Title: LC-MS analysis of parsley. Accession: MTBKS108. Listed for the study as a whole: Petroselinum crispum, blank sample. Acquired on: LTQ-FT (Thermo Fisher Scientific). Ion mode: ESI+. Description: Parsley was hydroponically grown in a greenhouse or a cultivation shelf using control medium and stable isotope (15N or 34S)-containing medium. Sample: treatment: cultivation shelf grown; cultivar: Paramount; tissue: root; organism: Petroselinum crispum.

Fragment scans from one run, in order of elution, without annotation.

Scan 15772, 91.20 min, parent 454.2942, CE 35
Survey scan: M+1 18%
296.111 13
298.306 3
328.208 8
356.269 3
367.294 6
368.316 2
380.395 5
382.332 2
404.413 4
422.389 100
423.389 13
426.441 3
435.317 5
436.334 12
437.426 2

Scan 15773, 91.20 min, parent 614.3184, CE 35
311.309 15
341.359 13
357.198 15
365.291 17
471.256 14
530.542 15
553.453 20
563.172 15
567.572 23
568.265 21
569.385 16
572.588 21
581.348 16
586.532 100
594.707 17
595.542 43
596.435 61
597.376 36

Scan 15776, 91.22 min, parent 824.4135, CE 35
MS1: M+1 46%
445.385 28
463.404 38
499.201 38
517.473 25
546.345 19
574.518 40
592.501 29
628.454 26
646.414 100
647.382 45
672.383 26
678.400 25
703.497 30
731.543 19
749.470 36
796.435 20
806.461 91
807.557 35

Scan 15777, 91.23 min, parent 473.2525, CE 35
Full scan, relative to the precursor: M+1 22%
193.112 21
287.169 17
311.278 24
329.204 52
331.276 14
391.336 36
393.290 16
399.207 24
401.346 19
403.358 100
409.294 13
419.255 25
421.249 64
427.256 16
437.338 77
439.068 15
454.513 33
455.302 78

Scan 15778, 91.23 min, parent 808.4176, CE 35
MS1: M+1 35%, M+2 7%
286.288 14
401.394 22
419.343 26
420.460 10
496.433 64
497.496 24
516.323 20
558.483 16
560.307 30
578.160 22
612.562 18
630.581 16
687.404 17
715.282 14
733.410 14
734.524 12
790.466 100
791.387 85

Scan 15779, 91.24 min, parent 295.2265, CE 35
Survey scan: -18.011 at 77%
235.064 2
237.152 9
259.238 2
277.188 100

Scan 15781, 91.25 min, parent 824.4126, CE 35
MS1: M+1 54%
445.453 23
463.463 30
499.430 33
517.433 28
574.500 43
592.425 32
628.576 28
646.487 93
647.506 27
672.358 23
678.449 33
703.439 38
731.435 25
749.495 48
778.480 19
796.545 24
806.568 100
807.546 47

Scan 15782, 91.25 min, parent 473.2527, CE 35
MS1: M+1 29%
243.203 14
245.134 14
287.298 14
311.217 16
329.177 37
377.234 15
391.291 28
393.375 18
399.329 23
403.321 100
409.273 30
419.240 28
421.441 35
423.403 13
437.281 58
439.313 16
454.691 45
455.374 83

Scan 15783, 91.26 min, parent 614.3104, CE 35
284.214 43
325.314 18
367.375 28
369.299 20
441.310 41
521.394 18
526.994 19
551.287 30
552.580 23
553.318 24
555.446 23
567.528 38
568.467 43
569.497 38
571.598 24
586.424 100
595.427 86
596.408 80

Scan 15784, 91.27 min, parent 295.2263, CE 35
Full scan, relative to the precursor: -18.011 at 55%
237.079 5
277.161 100

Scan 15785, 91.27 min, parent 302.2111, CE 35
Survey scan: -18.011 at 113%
141.143 6
155.046 12
158.038 4
169.146 9
172.084 5
182.183 8
186.190 6
204.155 8
234.123 6
242.224 12
256.178 6
258.242 7
259.228 8
260.238 9
274.326 4
283.338 4
284.208 100
285.254 5

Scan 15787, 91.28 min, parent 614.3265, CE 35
423.401 14
460.277 15
467.539 15
476.480 20
481.431 14
512.106 14
525.469 18
539.394 24
561.326 16
567.652 14
568.585 26
569.490 20
572.774 21
581.537 19
586.811 41
595.505 100
596.511 31
597.620 33

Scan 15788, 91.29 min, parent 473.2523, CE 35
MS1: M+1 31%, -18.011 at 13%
227.017 14
278.985 14
301.051 17
311.258 17
329.250 33
339.313 13
373.378 14
375.320 13
391.274 22
393.391 17
399.319 22
403.292 77
409.261 30
419.375 41
421.389 56
437.307 100
454.555 26
455.379 82

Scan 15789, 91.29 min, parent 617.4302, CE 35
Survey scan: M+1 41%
288.249 54
289.204 50
290.192 12
409.343 21
422.424 13
423.415 48
424.427 100
425.329 56
462.516 16
575.668 14
576.632 14
582.925 13
583.625 14
586.469 15
587.463 12
600.539 56
601.438 81
602.534 14

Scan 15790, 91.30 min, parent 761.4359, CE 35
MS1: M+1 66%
364.329 4
391.330 2
409.374 100
518.385 2
547.402 2
742.910 7
743.644 10

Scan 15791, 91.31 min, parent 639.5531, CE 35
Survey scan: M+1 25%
204.830 8
249.159 7
293.163 7
309.092 9
369.315 16
387.227 22
389.417 45
406.874 44
409.350 6
453.397 7
577.023 8
579.425 15
593.034 8
604.278 10
611.529 18
620.455 26
621.547 100
622.678 10

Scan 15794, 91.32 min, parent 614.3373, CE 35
283.792 23
286.324 19
425.217 19
441.228 22
524.491 18
551.276 20
553.688 26
555.568 28
567.632 21
568.592 20
569.558 27
572.221 44
578.548 19
579.491 22
586.710 82
595.595 91
596.484 100
597.490 33

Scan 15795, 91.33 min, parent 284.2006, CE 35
130.007 18
156.067 29
157.058 82
158.084 10
168.095 6
172.130 7
184.097 9
185.037 7
186.083 15
199.130 9
200.122 14
242.204 7
248.239 15
254.282 9
256.232 100
265.162 5
266.171 30
267.189 9

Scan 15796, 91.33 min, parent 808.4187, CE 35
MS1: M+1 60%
286.154 8
329.245 6
419.339 11
496.394 62
497.459 10
500.605 7
517.432 9
518.578 8
558.607 8
612.645 8
643.715 9
646.523 7
661.259 11
715.383 10
716.451 11
733.549 8
790.391 100
791.526 65

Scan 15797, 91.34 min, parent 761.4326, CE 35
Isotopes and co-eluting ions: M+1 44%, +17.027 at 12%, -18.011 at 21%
391.367 6
392.383 2
409.315 100
519.360 2
587.472 2
725.557 2
742.563 3
743.648 8
744.664 2

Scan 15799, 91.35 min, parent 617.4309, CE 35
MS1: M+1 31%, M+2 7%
213.211 8
283.147 8
288.258 95
388.361 9
395.487 12
423.413 100
453.534 10
461.507 21
465.381 11
479.415 9
485.010 7
558.586 8
575.636 17
582.569 12
585.592 13
598.607 13
599.554 70
600.523 18

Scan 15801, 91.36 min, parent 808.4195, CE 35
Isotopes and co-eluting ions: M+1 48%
274.212 7
329.302 11
419.319 12
496.423 38
497.420 12
501.493 9
560.433 8
612.536 7
661.436 10
662.286 8
679.301 7
715.542 21
716.568 6
733.555 12
772.550 7
773.422 6
790.432 100
791.579 65

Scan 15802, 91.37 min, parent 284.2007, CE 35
130.006 19
156.122 34
157.052 93
158.092 8
167.999 6
172.029 10
184.093 9
185.078 8
186.052 16
198.120 5
199.155 9
200.157 14
242.250 8
248.191 16
254.209 8
256.216 100
266.151 36
267.148 10

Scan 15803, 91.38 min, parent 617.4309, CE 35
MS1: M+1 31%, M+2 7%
288.214 52
289.286 46
409.291 18
422.652 13
424.403 52
425.401 86
462.501 13
465.464 13
474.481 13
545.572 10
559.485 13
573.403 17
575.804 11
583.561 13
586.884 15
587.669 14
600.738 93
601.640 100

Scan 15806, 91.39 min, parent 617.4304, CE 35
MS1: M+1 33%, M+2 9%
221.123 8
288.303 87
388.408 10
423.503 100
461.486 14
465.324 8
479.546 9
485.165 8
540.542 8
554.675 8
559.429 8
575.592 10
582.637 8
585.592 9
588.622 7
598.653 23
599.535 69
600.528 15

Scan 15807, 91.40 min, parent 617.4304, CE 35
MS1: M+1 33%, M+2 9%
288.251 25
289.282 24
363.411 7
409.298 19
422.888 12
424.487 29
425.368 68
447.113 9
462.460 8
545.388 5
559.442 6
561.529 5
573.437 8
583.482 7
586.581 8
587.556 7
600.521 42
601.384 100

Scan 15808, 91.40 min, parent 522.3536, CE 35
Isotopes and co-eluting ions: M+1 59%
184.081 100
293.112 3
337.381 12
392.242 2
436.481 5
462.386 2
464.476 3
466.451 2
503.756 17
504.449 88
505.463 3
513.664 3

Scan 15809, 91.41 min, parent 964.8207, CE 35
491.389 13
502.536 16
564.431 12
566.765 17
645.548 25
657.545 14
825.639 15
830.474 26
832.169 14
847.553 15
869.275 20
889.298 20
918.468 31
922.445 13
927.909 12
928.676 12
946.337 100
947.289 18

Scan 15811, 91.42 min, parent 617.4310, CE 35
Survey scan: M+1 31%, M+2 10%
221.043 17
288.249 100
297.222 14
409.074 13
421.469 17
423.468 94
427.438 16
461.521 18
487.395 15
489.168 13
559.584 14
571.342 21
575.584 30
582.703 12
585.564 17
598.492 31
599.496 96
600.656 28

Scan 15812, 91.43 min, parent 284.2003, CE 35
130.066 25
155.988 35
157.034 100
158.115 9
168.103 8
170.059 6
172.100 9
184.121 8
185.077 8
186.157 14
199.148 11
200.170 17
242.200 9
248.305 13
254.221 10
256.188 83
266.144 29
267.220 13

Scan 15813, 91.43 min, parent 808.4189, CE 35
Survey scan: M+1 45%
274.125 5
329.237 8
496.538 9
497.505 10
516.387 7
541.674 7
613.601 6
645.576 5
647.496 9
662.477 18
663.430 10
716.437 17
717.449 11
734.594 7
735.591 5
790.899 10
791.500 100
792.599 71

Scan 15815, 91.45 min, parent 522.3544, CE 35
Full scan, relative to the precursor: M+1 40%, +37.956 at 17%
184.030 100
337.263 12
436.531 5
461.497 2
462.425 3
463.494 4
503.450 10
504.453 85
505.502 4

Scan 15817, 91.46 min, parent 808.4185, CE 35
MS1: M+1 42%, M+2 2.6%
330.207 7
497.537 8
516.215 7
518.336 6
521.434 5
541.509 6
644.565 5
647.402 5
661.880 7
662.507 12
663.339 8
688.594 5
716.536 13
717.473 11
734.548 9
735.561 6
791.477 100
792.550 70

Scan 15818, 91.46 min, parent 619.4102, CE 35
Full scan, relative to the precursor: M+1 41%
395.288 6
409.304 23
410.394 8
411.394 15
423.469 16
424.698 16
425.372 74
426.368 22
479.477 8
559.513 11
561.618 7
576.357 27
583.422 7
584.379 8
587.548 9
601.461 100
602.537 57
603.614 10

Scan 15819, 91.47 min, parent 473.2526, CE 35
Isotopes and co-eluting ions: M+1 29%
193.128 85
227.118 51
231.181 50
245.188 81
269.242 67
273.158 56
286.194 67
287.299 47
296.105 90
297.220 78
311.220 71
314.311 77
315.304 89
339.215 45
340.285 100
381.207 65
455.306 71
456.542 90

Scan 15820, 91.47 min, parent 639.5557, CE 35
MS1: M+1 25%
205.078 16
219.128 11
307.319 13
369.164 11
371.417 23
379.301 10
387.444 26
389.345 94
391.415 11
406.776 51
407.420 20
509.457 11
579.476 16
580.792 19
603.675 22
611.627 28
620.737 40
621.584 100

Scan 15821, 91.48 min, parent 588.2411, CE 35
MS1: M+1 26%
221.097 30
289.107 13
427.444 9
453.363 12
457.453 13
484.919 11
499.411 13
527.541 14
529.482 15
539.021 11
542.272 16
543.400 11
551.768 10
553.304 14
559.659 17
560.605 9
569.490 35
570.623 100

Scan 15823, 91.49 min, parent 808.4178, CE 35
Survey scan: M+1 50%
274.092 4
329.230 4
484.075 4
496.596 4
497.550 5
541.310 4
644.480 6
647.449 4
661.715 4
662.574 12
663.494 5
680.087 5
716.555 15
717.586 7
734.572 4
773.580 4
791.471 100
792.470 44

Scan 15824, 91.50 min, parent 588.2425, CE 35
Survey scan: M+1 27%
221.080 31
259.231 15
289.205 20
399.363 17
407.279 10
485.074 21
513.453 13
534.435 9
539.103 20
541.420 13
542.404 19
543.519 16
552.989 13
559.478 24
560.634 16
569.469 100
570.471 74
571.222 19

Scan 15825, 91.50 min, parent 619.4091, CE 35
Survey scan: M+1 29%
305.366 6
408.721 5
411.349 13
423.370 15
424.365 13
425.376 69
426.441 26
465.309 6
479.541 7
557.402 8
576.583 14
583.632 6
587.567 15
588.492 10
591.505 6
601.395 100
602.418 63
603.453 23

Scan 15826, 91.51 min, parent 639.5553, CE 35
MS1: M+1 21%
359.121 13
369.261 19
371.334 33
387.154 26
388.818 17
389.474 53
406.955 56
435.161 10
469.219 10
537.560 10
575.329 11
579.656 19
593.551 19
595.067 12
603.854 13
611.622 15
620.766 51
621.678 100

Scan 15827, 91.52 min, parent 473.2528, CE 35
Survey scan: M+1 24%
193.069 100
199.169 49
227.131 66
245.177 69
247.163 56
248.181 48
269.269 46
273.158 74
286.248 49
287.213 55
296.219 76
297.265 57
311.086 58
314.265 68
315.255 69
339.273 52
340.254 82
381.253 67

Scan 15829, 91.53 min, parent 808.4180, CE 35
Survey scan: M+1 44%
274.201 4
301.229 3
329.170 8
515.482 4
517.365 3
520.354 2
540.487 4
558.378 5
643.383 9
646.493 5
661.386 15
679.059 6
715.472 18
733.471 10
746.618 4
772.571 4
789.875 15
790.511 100

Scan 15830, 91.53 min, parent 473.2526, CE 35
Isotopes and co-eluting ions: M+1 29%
193.080 100
226.168 44
227.114 44
245.143 64
247.175 45
248.200 44
273.193 59
286.232 53
287.166 59
296.240 68
297.297 60
311.270 50
314.243 78
315.325 68
339.352 59
340.300 79
368.295 44
381.347 61

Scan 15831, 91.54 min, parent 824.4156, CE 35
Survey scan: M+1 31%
445.460 35
499.425 23
516.481 16
566.398 16
573.907 18
574.631 31
592.636 36
628.715 22
646.523 70
677.492 16
685.701 14
703.533 31
721.354 20
731.606 15
778.492 18
780.587 22
805.586 36
806.490 100

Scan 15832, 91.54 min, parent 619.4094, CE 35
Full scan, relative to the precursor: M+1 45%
409.249 25
410.136 8
411.368 22
423.495 27
424.477 8
425.330 100
426.308 39
462.481 7
557.440 6
560.465 6
576.476 22
583.460 10
584.395 10
587.677 11
588.773 8
601.409 82
602.315 80
603.192 17

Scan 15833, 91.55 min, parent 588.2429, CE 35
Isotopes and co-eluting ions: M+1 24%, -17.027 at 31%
221.101 35
259.158 22
289.272 45
399.138 20
415.168 20
459.272 21
475.289 15
484.771 31
527.409 20
538.984 24
542.545 19
543.592 15
552.720 16
559.192 23
560.146 16
569.614 66
570.585 100
571.862 25

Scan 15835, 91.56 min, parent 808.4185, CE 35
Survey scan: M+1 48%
274.163 4
301.369 3
329.248 7
483.256 3
496.509 3
515.531 3
517.474 3
540.445 4
643.405 6
646.471 5
661.426 14
679.339 3
687.684 3
715.523 16
733.313 5
746.564 3
772.485 4
790.410 100

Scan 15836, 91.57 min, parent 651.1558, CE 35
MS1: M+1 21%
271.127 100
313.081 2
403.252 3
423.407 8
424.686 4
433.287 5
475.085 4
509.576 4
519.247 56
565.085 6
590.620 2
601.333 2
606.926 3
614.754 6
618.289 5
619.440 21
632.541 17
633.410 15

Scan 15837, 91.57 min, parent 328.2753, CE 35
96.966 5
111.080 4
129.070 6
142.994 6
155.121 5
213.124 6
214.234 5
227.091 9
250.208 6
268.097 5
282.328 5
286.220 4
291.252 5
292.317 5
299.320 5
300.311 5
309.298 92
310.275 100

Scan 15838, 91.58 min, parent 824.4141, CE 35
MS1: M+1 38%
462.350 26
463.420 22
517.393 18
528.452 16
556.370 18
574.439 32
592.543 34
628.505 18
646.622 31
676.783 20
694.556 14
749.651 16
778.740 23
787.515 16
788.587 40
796.559 32
805.544 33
806.476 100

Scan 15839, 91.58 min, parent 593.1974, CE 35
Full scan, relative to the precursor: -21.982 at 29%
316.187 2
345.107 9
505.189 2
505.842 3
524.103 100
525.266 8
533.356 4
543.326 5
547.402 2
561.225 14
574.545 10
575.448 14

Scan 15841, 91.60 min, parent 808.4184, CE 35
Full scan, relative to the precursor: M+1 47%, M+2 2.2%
274.194 4
295.184 2
329.220 7
515.419 5
517.358 3
540.464 5
558.358 3
560.420 3
643.391 6
646.580 5
661.446 13
679.308 5
687.551 2
715.448 20
733.589 7
746.610 5
772.617 4
790.434 100

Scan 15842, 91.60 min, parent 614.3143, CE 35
253.113 14
395.481 12
409.419 15
464.251 12
506.874 12
509.659 15
539.404 25
553.409 20
555.036 15
565.285 15
567.461 18
568.369 12
570.131 16
577.026 18
583.491 16
595.525 100
596.671 68
597.486 16

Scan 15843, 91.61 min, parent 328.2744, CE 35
111.086 6
123.045 5
129.035 8
131.048 4
142.993 5
155.162 5
213.104 10
227.099 9
228.178 4
249.150 9
250.199 7
281.339 6
282.331 6
291.205 4
292.355 5
300.374 5
309.247 94
310.259 100

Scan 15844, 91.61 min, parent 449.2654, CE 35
319.202 7
321.292 7
337.251 22
347.366 12
377.461 9
387.414 6
389.247 18
391.399 12
403.364 9
404.425 7
405.185 6
413.456 12
417.285 7
428.886 6
430.680 22
431.325 100
432.441 6
439.695 6

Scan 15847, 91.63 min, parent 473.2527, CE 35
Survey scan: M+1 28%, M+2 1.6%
193.171 98
227.088 53
245.124 61
247.078 61
248.207 51
269.264 50
273.187 73
286.254 77
296.234 87
311.265 74
314.239 78
315.300 77
339.266 61
340.243 100
353.195 55
363.279 50
367.233 68
381.341 65

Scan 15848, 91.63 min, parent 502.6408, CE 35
221.119 17
273.314 15
275.182 45
331.329 14
335.262 12
346.676 10
389.380 18
398.247 10
405.293 10
413.333 10
427.108 10
435.058 11
445.269 16
466.403 12
470.535 18
471.276 15
484.337 100
485.403 37

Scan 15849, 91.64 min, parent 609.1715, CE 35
311.330 2
361.160 3
521.831 3
535.349 2
540.159 100
549.404 4
551.779 3
552.531 2
562.288 4
563.436 3
573.434 3
577.359 9
581.442 3
590.860 22
591.509 12

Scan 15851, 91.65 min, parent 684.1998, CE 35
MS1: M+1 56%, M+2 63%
220.945 5
325.028 10
341.054 70
355.167 18
358.751 12
371.211 3
413.178 4
429.083 100
435.484 4
453.394 5
537.411 5
553.586 5
623.549 10
637.663 4
639.264 5
654.537 4
665.430 25
666.514 8
